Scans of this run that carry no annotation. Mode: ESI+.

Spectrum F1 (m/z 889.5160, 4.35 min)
mass/charge,int
463.2582,1.000
464.2626,0.193
449.2415,0.124
427.2591,0.084
465.2359,0.082
450.2469,0.057

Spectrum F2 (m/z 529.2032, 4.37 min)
mass/charge,int
449.2419,1.000
450.2474,0.268
238.0528,0.222
291.2065,0.170
529.1985,0.135
164.0182,0.105
451.2409,0.087
196.0432,0.077
156.0763,0.069
159.1160,0.063
194.1159,0.062
343.1661,0.057
239.0551,0.056
447.2386,0.055
527.2885,0.054
297.1607,0.052
512.3492,0.049
179.0714,0.048
288.9732,0.048

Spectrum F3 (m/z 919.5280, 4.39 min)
mass/charge,int
479.2507,1.000
463.2600,0.504
480.2553,0.389
458.2742,0.247
457.2683,0.145
481.2536,0.092
464.2634,0.084
427.2604,0.050
441.2730,0.049
459.2812,0.045

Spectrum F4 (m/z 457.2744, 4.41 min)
mass/charge,int
181.0863,1.000
182.0899,0.116
166.0629,0.102
149.0601,0.063
457.2709,0.054
439.2605,0.046
260.1662,0.043

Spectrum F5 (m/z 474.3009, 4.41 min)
mass/charge,int
180.1024,1.000
303.1699,0.170
124.0753,0.127
181.1047,0.090
181.0860,0.081

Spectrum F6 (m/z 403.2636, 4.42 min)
mass/charge,int
249.1602,1.000
403.2596,0.917
250.1620,0.093
95.0872,0.064
137.0958,0.047
95.0609,0.045
93.0706,0.041

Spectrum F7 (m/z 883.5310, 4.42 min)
mass/charge,int
457.2703,1.000
427.2598,0.562
458.2722,0.401
428.2583,0.097
459.2746,0.069
181.0879,0.064
440.2557,0.051
489.3140,0.050
303.1658,0.047
439.2586,0.044
86.0957,0.043

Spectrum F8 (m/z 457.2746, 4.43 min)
mass/charge,int
181.0866,1.000
457.2681,0.132
182.0900,0.120
166.0649,0.095
289.1913,0.080
260.1648,0.063
149.0594,0.049
151.0756,0.048
439.2585,0.046

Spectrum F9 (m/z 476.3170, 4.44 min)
mass/charge,int
180.1020,1.000
380.3305,0.247
182.0899,0.234
181.0869,0.224
183.0902,0.129
473.2909,0.094
172.1342,0.091
292.2104,0.087
291.2094,0.074
124.0740,0.072
293.2136,0.064
303.1675,0.053
381.3322,0.053
126.0917,0.040

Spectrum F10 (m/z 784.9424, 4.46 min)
mass/charge,int
425.3137,1.000
326.2444,0.923
227.1767,0.841
784.9365,0.744
588.3774,0.629
199.1803,0.288
327.2468,0.254
560.3780,0.253
475.2914,0.249
491.2523,0.244
589.3815,0.243
426.3131,0.231
397.3194,0.228
489.3060,0.198
698.3676,0.164
561.3767,0.155
573.2820,0.155
491.7572,0.134
597.3214,0.131
490.3163,0.123
476.2974,0.118
622.8160,0.118
228.1806,0.114
573.7758,0.105
572.7857,0.102
590.3813,0.095
199.1441,0.093
671.8478,0.091
313.1552,0.089
376.2251,0.086
672.8569,0.085
598.3151,0.082
672.3452,0.078
398.3219,0.078
171.1506,0.073
281.2300,0.070

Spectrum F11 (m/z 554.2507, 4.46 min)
mass/charge,int
554.2443,1.000
536.2300,0.086
222.0566,0.073
266.0460,0.046
537.2305,0.045
500.2119,0.042
255.0952,0.036
221.0462,0.034
552.3248,0.032
518.2196,0.032
324.1055,0.031
260.1308,0.029
365.2205,0.029
381.1119,0.028
457.3259,0.028
461.0014,0.027
519.2214,0.027
552.2244,0.026
397.3675,0.024

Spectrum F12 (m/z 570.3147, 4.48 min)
mass/charge,int
412.3226,1.000
570.3130,0.693
510.2874,0.602
353.1751,0.467
413.3231,0.248
463.2576,0.247
511.2888,0.245
472.3478,0.237
255.2133,0.206
430.3351,0.194
492.2731,0.141
365.2880,0.133
552.2977,0.132
454.3332,0.129
473.3444,0.127
394.3120,0.117
395.3166,0.109
464.2572,0.099
354.1895,0.079
527.1995,0.078
81.0318,0.073
481.2632,0.072
147.1150,0.070
447.2480,0.070
495.2602,0.068
161.1335,0.065
366.2873,0.062
490.3583,0.059
520.9047,0.057
491.1789,0.056
553.3113,0.056
253.1978,0.053
451.2334,0.053
472.2950,0.051
283.2431,0.051
371.1060,0.051

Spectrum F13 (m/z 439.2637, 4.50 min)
mass/charge,int
165.0917,1.000
439.2596,0.473
150.0679,0.256
192.1017,0.242
151.0751,0.144
166.0938,0.108
178.0880,0.104
289.1915,0.095
260.1660,0.089
134.0714,0.061
179.1001,0.045
105.0717,0.043
133.0638,0.042

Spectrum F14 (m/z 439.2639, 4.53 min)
mass/charge,int
439.2595,1.000
165.0912,0.970
192.1024,0.481
289.1916,0.390
151.0751,0.386
150.0683,0.276
260.1659,0.204
178.0874,0.179
166.0942,0.130
133.0652,0.109
177.0929,0.092
396.2080,0.084
218.1185,0.069
179.0908,0.060
290.1947,0.058
152.0805,0.055
261.1690,0.053
119.0478,0.052
186.0936,0.047
193.1093,0.047
180.1075,0.044
105.0708,0.044
287.1826,0.043

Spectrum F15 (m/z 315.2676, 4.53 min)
mass/charge,int
212.2020,1.000
155.1435,0.140
95.0865,0.116
213.1993,0.095
85.1011,0.070

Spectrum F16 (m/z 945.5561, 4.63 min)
mass/charge,int
455.2916,1.000
456.2929,0.342
493.2485,0.108
457.3009,0.056

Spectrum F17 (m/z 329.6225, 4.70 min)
mass/charge,int
267.0771,1.000
236.0351,0.807
269.0627,0.737
205.0712,0.717
136.0756,0.659
270.0655,0.542
298.1194,0.410
236.1207,0.310
269.1021,0.206
204.0662,0.171
268.0863,0.165
312.0810,0.160
122.0583,0.145
280.1068,0.135
305.1286,0.128
283.0804,0.125
288.1261,0.118
222.0731,0.117
107.0717,0.110
314.0847,0.103
313.0638,0.101
299.1249,0.097
271.0732,0.093
284.0841,0.088
126.0903,0.081
285.0917,0.081
137.0793,0.074
190.0471,0.070
206.0753,0.062
185.0835,0.059
287.1166,0.059
251.0977,0.056
135.1199,0.056
258.0743,0.055
196.0794,0.053
237.1168,0.053

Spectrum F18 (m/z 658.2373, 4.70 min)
mass/charge,int
533.1477,1.000
534.1502,0.318
658.2310,0.106
535.1472,0.095

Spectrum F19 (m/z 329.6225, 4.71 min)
mass/charge,int
269.0613,1.000
205.0716,0.994
267.0774,0.990
236.0350,0.936
136.0760,0.909
270.0680,0.468
298.1177,0.385
271.0702,0.196
280.1091,0.187
312.0804,0.179
236.1191,0.168
287.1197,0.166
204.0644,0.161
107.0736,0.144
268.0923,0.144
311.0780,0.129
106.0655,0.123
137.0810,0.106
126.0910,0.102
222.0727,0.098
269.1074,0.094
238.0986,0.092
252.1160,0.088
258.0718,0.087
238.0327,0.083
190.0471,0.082
206.0741,0.078
251.0967,0.077
268.0581,0.068
237.0351,0.063
285.0910,0.061
266.0794,0.058
286.0779,0.058
282.0691,0.054
172.8340,0.046
228.9648,0.045

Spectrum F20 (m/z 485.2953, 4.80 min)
mass/charge,int
412.2852,1.000
337.2534,0.388
413.2835,0.373
430.2956,0.370
470.2884,0.130
338.2579,0.113
431.3002,0.106
319.2440,0.094
448.3061,0.087
414.2861,0.086
428.3164,0.070
227.1441,0.060
466.3126,0.041

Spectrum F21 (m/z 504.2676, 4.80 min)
mass/charge,int
504.2639,1.000
486.2527,0.173
487.2540,0.075
444.3111,0.039
273.2250,0.038
468.2367,0.032
274.2265,0.026
426.3058,0.025
450.2318,0.023
442.2660,0.020
502.2854,0.020
166.1238,0.019
159.1136,0.018
501.3194,0.018
429.2325,0.017
213.1664,0.017
415.2773,0.017
488.2977,0.017
205.0641,0.016
337.2439,0.015
331.1902,0.015
371.1935,0.015
444.2473,0.014

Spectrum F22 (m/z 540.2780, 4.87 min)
mass/charge,int
538.2507,1.000
162.1140,0.265
520.2431,0.214
502.2286,0.073
521.2494,0.068
463.2549,0.065
456.2406,0.047
503.2355,0.043
374.1707,0.042
479.1999,0.040

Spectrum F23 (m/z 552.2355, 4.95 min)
mass/charge,int
413.2369,1.000
511.2027,0.592
395.2265,0.518
493.1946,0.492
431.2462,0.404
529.2150,0.394
449.2538,0.233
494.1952,0.215
512.2086,0.175
414.2402,0.151
396.2255,0.084
549.3419,0.075
531.2152,0.074
495.1928,0.071
432.2457,0.069
397.2258,0.062
549.2309,0.061
179.1439,0.055
395.1789,0.053
90.9766,0.051
119.0892,0.051
530.2131,0.049
148.1185,0.049
411.2139,0.047
547.2233,0.046
285.1205,0.046
163.1501,0.045
415.2417,0.045
450.2625,0.044
172.9418,0.044
303.1336,0.044
399.1195,0.043

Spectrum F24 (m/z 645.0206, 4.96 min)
mass/charge,int
645.0145,1.000
529.2096,0.614
304.1747,0.542
599.1700,0.419
329.1593,0.413
603.0173,0.380
622.0245,0.357
310.1433,0.324

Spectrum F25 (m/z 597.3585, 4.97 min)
mass/charge,int
426.2290,1.000
427.2298,0.360
512.2089,0.102
89.0597,0.100
529.2180,0.099
511.2004,0.098
444.2349,0.091
133.0891,0.090
102.0682,0.086
428.2395,0.078
493.1950,0.066
164.9189,0.065
531.2073,0.065
165.0934,0.063
73.0299,0.056
168.1067,0.052
379.6748,0.048
414.2361,0.047
157.1142,0.047
530.2450,0.041
547.2086,0.040
595.2708,0.040

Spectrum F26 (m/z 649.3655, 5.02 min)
mass/charge,int
234.1124,1.000
359.1983,0.265
235.1176,0.226
124.0819,0.090
343.1642,0.061
89.0554,0.054
360.2033,0.053
399.1940,0.050
236.1224,0.048
315.1727,0.045
622.0260,0.042

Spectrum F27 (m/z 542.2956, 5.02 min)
mass/charge,int
162.1125,1.000
163.1180,0.121
483.2253,0.060
540.3503,0.052
484.2136,0.045

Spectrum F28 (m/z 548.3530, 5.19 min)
mass/charge,int
548.3481,1.000
272.1654,0.845
273.1693,0.188
247.1433,0.063
260.1676,0.042
289.1964,0.039

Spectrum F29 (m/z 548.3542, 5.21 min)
mass/charge,int
548.3508,1.000
272.1649,0.862
273.1684,0.133
465.2583,0.088
163.1478,0.047
91.0245,0.043
115.0365,0.039
288.0770,0.039
498.3093,0.039
395.1432,0.038
327.2059,0.037
289.1886,0.036

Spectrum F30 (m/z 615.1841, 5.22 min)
mass/charge,int
615.1808,1.000
556.1659,0.101
557.1704,0.053
583.2560,0.038
280.1215,0.028
453.2632,0.024
329.0742,0.024
441.2758,0.024
207.1395,0.023
469.1935,0.023

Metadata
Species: Homo sapiens
MS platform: maXis
Preparation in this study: Fecal extracts analysed by C18 reversed-phase UHPLC coupled to a high-resolution Q-Exactive mass spectrometer.
Material: feces
Clinical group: Crohn's disease
Title: IBD Severity Part 2 Human Samples
Keywords: Human, IBD, Fecal, Serum
